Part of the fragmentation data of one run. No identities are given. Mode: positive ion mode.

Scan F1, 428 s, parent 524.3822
mass/charge, height
104.1095, 226
125.0025, 64
184.0775, 999
185.0801, 55
341.3126, 135
506.3728, 42
524.3826, 225

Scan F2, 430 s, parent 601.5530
mass/charge, height
135.1200, 85
139.1151, 105
149.1361, 93
153.1313, 126
163.1522, 92
167.1470, 100
171.1423, 74
177.1681, 78
181.1632, 94
185.1581, 71
195.1790, 80
199.1743, 75
247.2481, 399
248.2516, 82
265.2591, 721
266.2625, 146
283.2702, 999
284.2738, 201

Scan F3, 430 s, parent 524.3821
mass/charge, height
104.1094, 244
125.0028, 56
184.0776, 999
185.0811, 60
341.3133, 125
506.3718, 40
521.3217, 48
524.3828, 205

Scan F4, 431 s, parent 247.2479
mass/charge, height
79.0563, 373
81.0718, 263
83.0871, 84
91.0566, 171
93.0722, 671
94.0755, 82
95.0874, 363
96.0904, 95
105.0727, 151
107.0877, 923
109.1035, 366
121.1039, 999
123.1200, 145
135.1203, 849
149.1354, 433
163.1509, 286
177.1659, 90
247.2472, 329

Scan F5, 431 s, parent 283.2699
mass/charge, height
69.0719, 496
79.0563, 305
81.0720, 543
83.0876, 790
93.0721, 755
95.0878, 794
97.0670, 583
97.1036, 628
107.0879, 811
109.1035, 458
111.0832, 325
121.1037, 825
125.0991, 284
135.1200, 999
139.1152, 385
149.1360, 722
153.1306, 242
163.1521, 358

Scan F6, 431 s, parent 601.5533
mass/charge, height
125.0988, 76
135.1199, 97
139.1149, 119
149.1360, 114
153.1310, 133
163.1521, 97
167.1469, 109
177.1680, 82
181.1629, 96
185.1582, 78
195.1790, 88
199.1740, 80
247.2479, 429
248.2512, 84
265.2589, 747
266.2624, 154
283.2700, 999
284.2736, 196

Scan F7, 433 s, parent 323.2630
mass/charge, height
83.0873, 291
93.0725, 220
95.0878, 254
97.0682, 216
97.1027, 395
107.0881, 341
111.0830, 203
121.1033, 318
125.0986, 212
135.1189, 576
139.1148, 209
149.1362, 526
153.1306, 254
163.1512, 284
177.1679, 229
247.2462, 348
285.1823, 296
303.1912, 999

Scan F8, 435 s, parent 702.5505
mass/charge, height
85.1031, 142
89.0617, 390
113.1342, 67
133.0887, 999
134.0937, 74
161.1233, 69
177.1164, 548
184.0778, 249
221.1438, 129
271.2714, 75
347.2445, 73
365.1444, 160
372.2504, 178
372.7520, 91
503.3178, 84
685.5231, 281
686.5255, 105
702.5516, 523

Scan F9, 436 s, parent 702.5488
mass/charge, height
85.1036, 118
89.0615, 508
99.1196, 99
113.1342, 59
117.0948, 58
127.1510, 58
133.0891, 999
134.0918, 87
177.1161, 535
184.0773, 168
221.1433, 132
315.2974, 84
365.1429, 196
372.2480, 79
503.3197, 100
685.5218, 286
686.5247, 98
702.5491, 393

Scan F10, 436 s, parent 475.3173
mass/charge, height
85.1037, 23
89.0613, 55
124.0818, 23
133.0890, 77
144.0826, 19
177.1158, 43
251.0830, 27
289.1677, 18
303.1912, 31
322.2330, 18
375.2059, 17
472.3082, 193
472.8102, 116
473.3551, 399
473.8058, 16
475.3164, 999

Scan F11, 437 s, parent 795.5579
mass/charge, height
89.0613, 6
133.0898, 10
795.5590, 999

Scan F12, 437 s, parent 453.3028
mass/charge, height
85.1033, 24
89.0613, 71
102.0706, 27
133.0889, 98
173.1358, 19
177.1165, 41
233.0751, 27
251.0847, 34
277.1006, 40
333.1578, 28
333.1950, 20
409.1879, 20
428.2836, 33
450.2942, 293
450.7963, 234
451.2906, 68
451.7990, 24
453.3033, 999

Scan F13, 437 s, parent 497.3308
mass/charge, height
89.0615, 56
133.0879, 82
134.0936, 11
135.1227, 10
144.0829, 11
166.0945, 20
177.1159, 32
251.0867, 22
289.1679, 11
303.1920, 15
317.1884, 13
335.1957, 14
472.8063, 14
494.3202, 146
494.8216, 96
495.3236, 37
495.8244, 13
497.3301, 999

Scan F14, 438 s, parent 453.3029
mass/charge, height
89.0608, 62
102.0689, 21
121.1048, 25
133.0879, 96
177.1158, 52
207.0563, 23
233.0733, 23
251.0606, 26
251.0838, 53
277.1026, 28
333.1542, 21
428.2789, 57
428.7761, 23
450.2927, 276
450.7958, 260
451.2947, 88
451.7957, 23
453.3024, 999

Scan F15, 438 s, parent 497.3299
mass/charge, height
71.0876, 21
85.1043, 16
89.0622, 62
133.0876, 80
134.0917, 16
144.0807, 25
177.1174, 27
221.1400, 18
277.1006, 13
289.1656, 16
318.2145, 17
331.1817, 12
333.1929, 18
375.2074, 13
494.3233, 192
494.8229, 131
495.3239, 51
497.3296, 999

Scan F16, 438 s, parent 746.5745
mass/charge, height
85.1026, 120
89.0617, 460
113.1348, 121
117.0939, 76
133.0885, 999
134.0919, 82
175.0991, 75
177.1164, 464
178.1194, 76
183.2144, 113
221.1431, 150
227.2421, 63
265.1688, 91
271.2693, 91
315.2947, 94
729.5481, 244
730.5507, 112
746.5748, 622

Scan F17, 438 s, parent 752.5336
mass/charge, height
751.5301, 999
752.5331, 374

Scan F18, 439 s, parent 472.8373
mass/charge, height
73.0300, 157
85.1038, 257
89.0616, 710
102.0689, 170
124.0808, 227
133.0893, 999
135.1176, 147
177.1162, 415
188.1061, 164
207.0582, 163
233.0764, 140
251.0847, 236
277.0989, 215
289.1719, 177
296.1980, 224
333.1957, 215
450.2981, 231
453.2245, 170

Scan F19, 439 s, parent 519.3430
mass/charge, height
73.0317, 8
85.1038, 17
89.0616, 56
102.0688, 9
133.0883, 54
144.0798, 36
166.0919, 13
177.1170, 35
289.1664, 16
333.1909, 21
335.1998, 11
377.2227, 12
516.3327, 87
516.8348, 89
517.3356, 49
517.3802, 88
517.8400, 14
519.3428, 999

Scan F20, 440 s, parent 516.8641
mass/charge, height
85.1032, 129
89.0615, 712
124.0832, 135
133.0889, 999
144.0797, 276
166.0935, 183
177.1159, 535
183.2115, 129
221.1411, 184
251.0847, 113
289.1652, 149
333.1947, 286
375.2049, 153
377.2186, 168
463.2565, 152
494.3099, 147
514.3279, 187
514.8298, 171

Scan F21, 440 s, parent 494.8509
mass/charge, height
85.1025, 148
87.0466, 124
89.0618, 712
102.0713, 167
124.0819, 132
131.0738, 113
133.0885, 999
144.0805, 287
177.1160, 374
221.1431, 119
251.0826, 160
289.1684, 168
318.2176, 126
333.1943, 286
377.2208, 106
419.2334, 110
472.3082, 205
493.3197, 116

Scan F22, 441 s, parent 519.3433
mass/charge, height
89.0614, 40
516.3350, 61
516.8356, 73
517.3804, 999
519.3428, 669

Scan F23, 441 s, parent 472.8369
mass/charge, height
80.0567, 108
85.1034, 261
87.0455, 124
89.0611, 906
102.0688, 170
133.0888, 999
134.0915, 154
144.0787, 258
155.1001, 152
177.1138, 443
251.0851, 195
277.1071, 155
289.1647, 216
318.2148, 136
331.1748, 115
333.1920, 184
450.2982, 157
471.3039, 189

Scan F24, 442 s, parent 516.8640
mass/charge, height
85.1037, 193
89.0622, 913
102.0694, 109
124.0831, 292
133.0886, 999
134.0908, 190
144.0817, 253
166.0911, 167
177.1158, 399
251.0859, 123
289.1682, 232
333.1956, 184
375.2076, 127
377.2161, 114
399.2842, 116
450.2993, 125
514.3199, 241
515.3615, 243

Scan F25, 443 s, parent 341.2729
mass/charge, height
105.0362, 106
106.0392, 8
161.0669, 6
163.0339, 5
163.0788, 86
164.0810, 7
181.0398, 6
205.0913, 6
207.0574, 14
251.0870, 22
277.1003, 20
293.2156, 11
318.2080, 8
341.2726, 999

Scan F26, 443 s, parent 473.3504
mass/charge, height
71.0875, 5
85.1024, 8
89.0608, 14
105.0366, 6
117.0928, 6
133.0891, 16
144.0815, 8
177.1149, 12
251.0839, 8
289.1682, 6
333.1951, 7
450.2947, 6
471.3091, 9
473.3537, 999

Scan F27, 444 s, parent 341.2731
mass/charge, height
105.0360, 164
106.0399, 9
161.0676, 12
163.0325, 12
163.0789, 131
181.0418, 10
189.0477, 9
207.0557, 29
215.0266, 9
233.0759, 9
251.0839, 33
275.1917, 9
277.1004, 19
278.1044, 7
311.1983, 8
318.2162, 8
321.1237, 9
341.2729, 999

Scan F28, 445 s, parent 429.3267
mass/charge, height
85.0300, 24
133.0872, 6
144.1022, 6
165.0930, 6
207.0555, 6
251.0848, 12
277.1098, 5
327.1667, 9
406.2689, 8
406.7679, 5
426.3655, 23
427.3734, 16
429.3271, 999

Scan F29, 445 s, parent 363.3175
mass/charge, height
89.0615, 441
105.0366, 195
145.0193, 171
161.0676, 179
163.0318, 180
163.0804, 146
181.0409, 192
189.0469, 149
199.1384, 147
207.0584, 475
227.1063, 143
233.0727, 311
251.0842, 999
252.0877, 187
271.1433, 221
277.1027, 859
321.1318, 268
340.2235, 308

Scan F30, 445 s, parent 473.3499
mass/charge, height
71.0872, 14
87.0466, 18
89.0597, 43
115.0781, 14
117.0961, 15
133.0881, 59
289.1690, 23
311.1905, 27
318.2153, 15
333.1956, 14
365.1543, 12
375.2525, 17
450.2875, 13
471.3253, 25
473.3534, 999

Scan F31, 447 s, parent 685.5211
mass/charge, height
71.0866, 54
85.1037, 104
87.0454, 50
89.0616, 574
113.1349, 61
117.0931, 60
127.1530, 49
133.0884, 999
134.0912, 60
141.1658, 47
177.1158, 452
183.2158, 113
221.1443, 112
325.2020, 70
327.1653, 47
341.2753, 59
619.4591, 74
685.5165, 51

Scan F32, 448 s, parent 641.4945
mass/charge, height
85.1029, 43
89.0614, 116
133.0885, 198
177.1156, 103
325.2050, 999
326.2079, 150
337.1114, 654
338.1152, 129

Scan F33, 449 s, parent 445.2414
mass/charge, height
177.0321, 43
179.0715, 189
259.0392, 144
287.1072, 41
315.1031, 185
333.1143, 124
343.1716, 46
371.1666, 43
389.1775, 260
390.1816, 46
443.3429, 999
445.2412, 583

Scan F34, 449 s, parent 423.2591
mass/charge, height
134.9869, 99
152.9980, 437
162.9824, 340
180.9935, 999
181.9974, 43
199.0042, 171
237.0570, 45

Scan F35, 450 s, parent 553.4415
mass/charge, height
71.0875, 69
85.1028, 157
89.0614, 652
99.1201, 104
111.1195, 62
127.1509, 63
131.0743, 55
133.0889, 999
134.0898, 56
177.1141, 405
183.2138, 84
221.1441, 71
255.2383, 66
318.2139, 65
340.2265, 253
340.7260, 78
371.2342, 49
551.3721, 114

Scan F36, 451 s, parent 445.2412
mass/charge, height
179.0717, 79
259.0395, 68
315.1037, 92
333.1138, 56
389.1779, 120
443.3429, 999
445.2413, 257

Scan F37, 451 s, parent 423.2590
mass/charge, height
134.9864, 103
152.9980, 476
162.9827, 344
180.9934, 999
181.9970, 45
199.0038, 166

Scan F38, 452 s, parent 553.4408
mass/charge, height
85.1035, 161
89.0621, 779
90.0632, 73
105.0366, 54
127.1499, 69
131.0698, 65
133.0887, 999
141.1671, 65
177.1153, 289
183.2108, 84
291.2114, 53
340.2220, 73
367.2050, 122
371.2333, 110
550.3594, 58
551.3447, 169

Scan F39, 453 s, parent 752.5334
mass/charge, height
221.1236, 32
378.1874, 13
398.2657, 63
398.7672, 30
752.5344, 999

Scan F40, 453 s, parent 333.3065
mass/charge, height
85.1032, 49
89.0615, 94
91.0576, 74
105.0350, 302
133.0877, 51
149.0626, 999
150.0656, 208
151.0978, 48
240.2709, 100
331.2119, 45

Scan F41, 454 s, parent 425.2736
mass/charge, height
131.0879, 34
134.9869, 115
149.0163, 49
152.9980, 364
162.9828, 304
180.9929, 622
181.9962, 33
199.0042, 93
221.1210, 40
252.1731, 31
367.2005, 81
425.2729, 999

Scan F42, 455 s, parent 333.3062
mass/charge, height
85.1032, 55
89.0623, 96
91.0580, 75
105.0356, 246
149.0629, 999
150.0655, 161
240.2739, 63

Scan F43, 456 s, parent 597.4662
mass/charge, height
71.0885, 48
85.1024, 103
89.0618, 418
133.0881, 430
177.1161, 135
183.2145, 62
209.1240, 56
221.1252, 111
261.1150, 69
343.2039, 53
359.1744, 98
375.1486, 291
376.1519, 51
410.2650, 47
473.2228, 206
595.2601, 999
595.4072, 46

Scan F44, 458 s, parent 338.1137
mass/charge, height
67.0568, 133
81.0714, 271
95.0880, 225
109.1031, 250
119.0890, 212
133.1056, 145
338.1148, 999

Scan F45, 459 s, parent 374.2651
mass/charge, height
81.0713, 86
93.0722, 45
95.0869, 101
109.1034, 89
131.0036, 210
133.1037, 42
149.0151, 308
167.0249, 169
197.1240, 75
206.1294, 55
223.0523, 49
263.2415, 60
319.2010, 173
337.2109, 999
338.2139, 197
339.2166, 40
355.2218, 153

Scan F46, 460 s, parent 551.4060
mass/charge, height
81.0716, 59
95.0872, 62
131.0041, 158
149.0144, 234
167.0253, 126
197.1231, 284
206.1281, 329
243.1476, 174
263.2415, 114
319.1987, 135
337.2111, 734
338.2161, 167
355.2215, 113
374.2648, 999
374.7660, 552
375.2668, 141
548.3629, 77
549.3785, 74

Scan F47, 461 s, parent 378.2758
mass/charge, height
85.1035, 179
89.0607, 558
91.0555, 179
93.0686, 155
95.0851, 166
107.0850, 204
109.1051, 166
121.1038, 279
133.0890, 476
145.1026, 257
147.1198, 284
195.1274, 339
333.1556, 195
335.1716, 439
337.2146, 272
338.2192, 303
341.2027, 233
378.2779, 999

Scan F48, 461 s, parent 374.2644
mass/charge, height
81.0723, 100
95.0880, 123
109.1033, 58
123.1198, 43
131.0039, 212
149.0152, 317
149.0623, 52
167.0262, 170
197.1246, 118
206.1288, 55
263.2439, 83
319.1981, 152
337.2105, 999
338.2146, 173
355.2238, 150

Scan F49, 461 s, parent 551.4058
mass/charge, height
131.0033, 67
149.0147, 196
167.0252, 116
197.1232, 272
206.1287, 158
243.1471, 134
263.2416, 119
319.2010, 93
337.2102, 659
337.2787, 84
338.2150, 129
355.2206, 117
374.2648, 999
374.7671, 461
375.2668, 142
393.2336, 68
548.3672, 99
549.3841, 141

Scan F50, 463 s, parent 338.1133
mass/charge, height
81.0732, 156
132.9967, 136
149.0146, 308
151.0097, 113
165.0963, 494
165.1328, 113
167.0021, 123
169.0014, 113
174.9915, 160
191.0051, 234
193.1243, 468
194.1299, 196
245.1940, 163
263.2039, 113
317.1813, 148
335.1867, 144
336.1940, 110
338.1127, 999

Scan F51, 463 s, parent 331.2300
mass/charge, height
105.0349, 300
149.0620, 999
150.0652, 66
227.0455, 42
241.0573, 48
329.1246, 54
331.2323, 128

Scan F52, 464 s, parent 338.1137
mass/charge, height
107.0866, 118
131.0029, 128
165.0947, 682
166.0964, 137
191.0059, 190
193.1274, 248
319.1985, 132
335.1898, 141
338.1130, 999

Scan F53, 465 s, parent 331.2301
mass/charge, height
105.0351, 244
149.0627, 999
150.0666, 109
165.0011, 52
331.2316, 316

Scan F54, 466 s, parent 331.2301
mass/charge, height
89.0597, 68
105.0354, 399
149.0626, 999
150.0659, 122
164.9996, 45
331.2286, 359

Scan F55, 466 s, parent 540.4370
mass/charge, height
102.0932, 102
123.1191, 177
283.2690, 273
284.2728, 55
340.3274, 999
341.3308, 255
366.3430, 55
540.4350, 246

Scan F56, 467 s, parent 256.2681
mass/charge, height
88.0773, 142
102.0932, 81
116.1115, 27
130.1229, 28
144.1434, 31
158.1607, 31
256.2683, 999

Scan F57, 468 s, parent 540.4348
mass/charge, height
102.0929, 102
123.1190, 177
283.2681, 329
284.2720, 51
340.3271, 999
341.3309, 281
366.3441, 59
540.4335, 277

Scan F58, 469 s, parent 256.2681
mass/charge, height
74.0622, 60
88.0788, 156
102.0911, 75
116.9676, 62
164.9877, 51
256.2682, 999

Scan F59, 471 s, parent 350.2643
mass/charge, height
90.0158, 55
93.0214, 105
95.0875, 60
99.0205, 43
109.1015, 54
112.0303, 743
112.9917, 46
121.0344, 213
131.0035, 470
149.0149, 557
153.0072, 57
167.0252, 280
223.0542, 532
231.1447, 62
295.1986, 144
313.2108, 487
331.2221, 999
332.2242, 199

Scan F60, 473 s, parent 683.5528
mass/charge, height
112.0309, 40
231.1481, 179
337.1123, 43
338.1141, 46
350.2643, 333
350.7657, 157
351.2671, 42
353.2723, 999
354.2750, 213
365.1422, 47
366.1438, 69

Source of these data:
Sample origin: Homo sapiens
Instrument: maXis
Preparation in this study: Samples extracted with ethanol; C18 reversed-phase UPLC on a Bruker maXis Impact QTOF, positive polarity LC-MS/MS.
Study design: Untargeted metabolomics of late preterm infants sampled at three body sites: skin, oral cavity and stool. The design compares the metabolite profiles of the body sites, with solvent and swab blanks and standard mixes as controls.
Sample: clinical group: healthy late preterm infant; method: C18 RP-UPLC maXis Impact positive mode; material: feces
